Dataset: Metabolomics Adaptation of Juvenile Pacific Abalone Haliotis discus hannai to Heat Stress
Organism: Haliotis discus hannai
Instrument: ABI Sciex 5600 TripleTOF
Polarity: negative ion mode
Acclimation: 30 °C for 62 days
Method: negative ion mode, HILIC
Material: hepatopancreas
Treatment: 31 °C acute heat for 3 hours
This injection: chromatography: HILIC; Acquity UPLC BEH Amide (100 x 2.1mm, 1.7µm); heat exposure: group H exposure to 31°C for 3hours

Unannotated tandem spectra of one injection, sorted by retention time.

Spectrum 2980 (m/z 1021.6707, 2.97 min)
strong (>30%): 500.272 526.288 528.289 1021.655
medium (5-30%): 466.310 478.294 501.263 502.283 504.294 505.264 506.322 516.278 540.324 840.474 891.517 896.210 900.725 906.327 918.437 924.080 929.475 942.010 943.348 945.179 957.849 959.098 961.541 971.607 977.420 977.640 978.422 983.655 985.450 985.591 997.402 997.601

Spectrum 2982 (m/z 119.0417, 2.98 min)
strong (>30%): 59.015

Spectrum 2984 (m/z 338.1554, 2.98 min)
strong (>30%): 124.008 135.046
medium (5-30%): 72.996 79.957 92.029 101.057 108.906 116.071 119.051 123.038 126.034 129.025 129.897 134.039 135.872 137.035 142.064 155.942 158.079 163.033 166.132 168.078 174.025 181.046 184.138 186.812 191.967 208.032 232.082 235.061 237.093 238.066 240.143 250.089 266.062 294.111

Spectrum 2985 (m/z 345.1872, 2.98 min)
strong (>30%): 273.181
medium (5-30%): 96.964 122.968 124.007 179.110 301.152 338.140
weak (<5%): 42.999 59.019 73.031 89.034 93.047 98.028 113.031 127.044 132.992 136.010 138.984 149.991 151.008 155.025 160.043 161.097 162.116 163.049 164.039 167.108 192.004 194.082 202.118 206.020 207.113 213.112 223.096 227.066 247.175

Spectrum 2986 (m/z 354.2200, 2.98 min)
strong (>30%): 87.974 109.042 114.040 123.946 130.087 140.973 180.102 193.972 197.120 273.188 310.220
medium (5-30%): 70.948 72.995 78.919 92.937 94.972 100.079 106.932 113.066 123.059 126.086 137.015 145.948 179.106 182.152 191.143 192.028 195.083 203.090 207.024 209.053 211.033 223.104 235.037 238.098 275.075

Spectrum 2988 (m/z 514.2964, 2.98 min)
strong (>30%): 239.199 241.218 464.267
medium (5-30%): 195.972 224.067 248.977 303.235 317.212 466.343
weak (<5%): 61.987 62.966 70.946 96.957 140.971 193.982 242.083 246.988 300.002 301.991 352.990 353.984 354.965 362.225 366.175 374.189 376.163 378.199 388.029 393.237 405.993 409.984 429.195 433.219 434.202 435.049 478.223

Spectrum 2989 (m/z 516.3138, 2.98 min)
strong (>30%): 241.218 466.298
medium (5-30%): 224.067

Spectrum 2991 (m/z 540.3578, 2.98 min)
strong (>30%): 241.218 466.295
medium (5-30%): 59.015 224.062 468.306 490.330
weak (<5%): 168.043 243.221 315.193 377.199 467.287 480.309

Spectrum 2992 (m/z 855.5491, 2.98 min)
strong (>30%): 241.218 466.295
medium (5-30%): 81.956 195.972 224.067 228.049 234.953 245.741 247.164 276.767 284.270 303.970 305.238 316.706 329.248 386.188 409.208 460.239 464.827 470.705 479.284 490.286 502.724 548.245 549.252 553.258 563.239 573.319 619.368 628.769 751.299 770.003 784.278 802.235 817.299 819.293

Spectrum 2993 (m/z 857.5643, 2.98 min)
strong (>30%): 565.225 718.899 821.419 839.264 855.517
medium (5-30%): 166.013 241.010 304.752 309.278 323.187 331.137 474.738 482.137 488.117 495.209 507.233 530.193 540.131 553.304 554.276 580.566 599.229 697.386 715.328 716.934 720.735 737.240 738.385 752.200 773.247 783.700 798.371 805.479 807.514 813.479 819.527

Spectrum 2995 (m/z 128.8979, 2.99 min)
strong (>30%): 42.000 57.032 67.020 81.034

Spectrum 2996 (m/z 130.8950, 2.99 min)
strong (>30%): 40.884 58.994 76.971 118.584

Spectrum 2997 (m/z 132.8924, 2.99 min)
strong (>30%): 59.011 73.033 76.971 97.930 100.923

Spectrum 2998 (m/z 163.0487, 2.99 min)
strong (>30%): 93.030 120.036
medium (5-30%): 40.020 44.997 50.007 67.020 78.005 82.958 91.016 95.039 117.033 119.023 135.002 147.040

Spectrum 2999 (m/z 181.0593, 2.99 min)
strong (>30%): 72.992 119.048 134.036 135.043
medium (5-30%): 42.001 81.951 107.050 117.033 163.047
weak (<5%): 44.999 73.997 82.962 93.035 105.035 106.043

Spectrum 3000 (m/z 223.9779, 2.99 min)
strong (>30%): 79.957 166.018
medium (5-30%): 74.024 80.968 93.994 102.061 106.983 118.040 124.011 134.037 135.043 136.010 137.018 138.906 178.045
weak (<5%): 42.001 45.998 59.017 63.959 66.035 71.014 72.998 75.993 76.907 78.991 81.957 82.963 98.016 100.034 105.039 108.988 146.077 150.022 163.993 181.050 195.068

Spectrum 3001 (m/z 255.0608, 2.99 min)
strong (>30%): 41.998 43.001 46.999 59.017 61.988 79.960 80.966 86.023 95.024 99.010 106.981 111.008 113.028 118.044 120.051 120.980 123.077 124.008 125.020 126.002 136.002 137.011 138.023 146.079 147.066 149.984 150.982 153.004 166.007 179.010 179.989 180.944 181.080 182.942 186.984 198.953

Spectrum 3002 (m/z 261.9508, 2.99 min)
strong (>30%): 57.974 126.102 127.047 134.039 138.911 140.908 159.977 166.023 176.031 223.974 225.966
medium (5-30%): 41.998 61.991 74.022 79.957 80.969 81.950 83.026 87.011 106.980 109.042 118.027 124.002 125.029 128.028 136.033 137.005 149.987 152.002 154.045 161.955 166.932 168.021 168.908 182.046 255.231

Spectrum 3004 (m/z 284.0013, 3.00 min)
strong (>30%): 160.041 204.030
weak (<5%): 116.050

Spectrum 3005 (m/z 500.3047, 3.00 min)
strong (>30%): 303.230
medium (5-30%): 196.035 259.245
weak (<5%): 166.016 214.046 301.220 302.220

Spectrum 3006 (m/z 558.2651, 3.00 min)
strong (>30%): 303.230
medium (5-30%): 196.038 281.250 301.215 498.250 500.272 506.313
weak (<5%): 152.002 166.016 214.044 224.069 259.241 302.211 508.338

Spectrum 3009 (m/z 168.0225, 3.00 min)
strong (>30%): 79.958 81.952
medium (5-30%): 82.961 102.058 106.983 108.980 132.867 166.018
weak (<5%): 124.008 125.997

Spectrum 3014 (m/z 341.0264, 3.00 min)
strong (>30%): 151.999 166.014
weak (<5%): 59.012 79.960 80.964 106.981 156.028 281.253

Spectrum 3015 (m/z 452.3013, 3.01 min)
strong (>30%): 227.201
medium (5-30%): 224.067
weak (<5%): 152.002 168.038

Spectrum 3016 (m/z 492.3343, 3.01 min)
strong (>30%): 227.201 295.267
medium (5-30%): 140.012 152.002 196.021 224.071 281.248 431.285 452.275
weak (<5%): 153.991 166.014 205.013 242.091 258.007 315.090 316.109 317.074 318.264 326.007 328.081 339.045 343.044 363.049 364.121 366.000 368.230 370.166 372.177 374.148 386.290 391.202 398.176 412.786 416.039 448.217 456.232

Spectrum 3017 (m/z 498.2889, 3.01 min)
strong (>30%): 301.217
medium (5-30%): 196.038 257.229
weak (<5%): 78.960 140.012 199.170 203.180 214.046

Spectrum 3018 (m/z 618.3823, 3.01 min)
strong (>30%): 301.217
medium (5-30%): 166.016 196.035 257.224 498.253 544.293
weak (<5%): 151.999 199.162 214.050 319.220 424.242

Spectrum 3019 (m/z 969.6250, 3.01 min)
strong (>30%): 502.270
medium (5-30%): 452.278

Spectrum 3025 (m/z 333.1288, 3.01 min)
strong (>30%): 128.034 241.069
medium (5-30%): 42.000 47.001 58.029 59.018 61.991 82.029 94.031 110.029 114.025 122.021 141.069 142.048 148.040 150.056 151.997 160.061 170.029 172.041 187.057 190.050 198.060 229.067 259.071
weak (<5%): 72.007 84.047 98.026 100.036 112.043 121.036 122.973 149.083 151.039 152.999 158.032

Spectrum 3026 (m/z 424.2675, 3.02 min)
strong (>30%): 227.201
medium (5-30%): 214.046
weak (<5%): 128.034 152.008 166.016 196.033 199.170 200.051 241.074

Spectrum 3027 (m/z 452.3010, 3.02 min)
strong (>30%): 227.199
medium (5-30%): 224.069
weak (<5%): 255.231

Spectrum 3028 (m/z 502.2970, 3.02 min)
strong (>30%): 227.199 452.278
medium (5-30%): 224.069 305.250

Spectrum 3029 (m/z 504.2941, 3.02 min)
strong (>30%): 227.201 452.278
medium (5-30%): 224.071 229.203 307.262 454.283
weak (<5%): 228.204 305.245

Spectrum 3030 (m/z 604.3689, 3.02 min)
strong (>30%): 152.004 227.203 452.278
medium (5-30%): 196.042 224.066 228.213 303.230 307.254 329.253 454.283 457.229 504.303 568.356
weak (<5%): 79.958 122.979 166.009 229.216 305.216 381.205 436.184 438.229 450.881 451.116 453.268 455.446 455.869 458.242 468.324 480.315 486.494 496.871 530.274 544.251 554.339 566.257 568.229

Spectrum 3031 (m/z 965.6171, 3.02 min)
strong (>30%): 498.253
weak (<5%): 152.002 301.227 496.723

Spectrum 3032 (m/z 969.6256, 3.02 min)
strong (>30%): 452.272 502.273
medium (5-30%): 498.272 500.281 965.540
weak (<5%): 478.299 501.291

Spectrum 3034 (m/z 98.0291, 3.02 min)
strong (>30%): 40.011 40.999 42.000 50.006 52.021 68.015 80.955

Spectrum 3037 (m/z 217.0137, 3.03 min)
strong (>30%): 59.014
medium (5-30%): 156.977
weak (<5%): 129.023 173.012

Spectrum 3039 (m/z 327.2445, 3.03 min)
strong (>30%): 83.050 130.087 152.001
medium (5-30%): 59.011 126.054 127.042 146.052 152.143 169.125 170.154 195.150 283.245
weak (<5%): 41.998 46.998 61.990 81.043 106.980 112.075 113.059 124.976 128.107 133.048 183.081 185.010 187.088 190.999 196.135 197.114 207.175 211.090 213.165 217.108 219.188 221.154 225.136 240.130

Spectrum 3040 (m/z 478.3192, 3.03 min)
strong (>30%): 281.248
medium (5-30%): 196.036
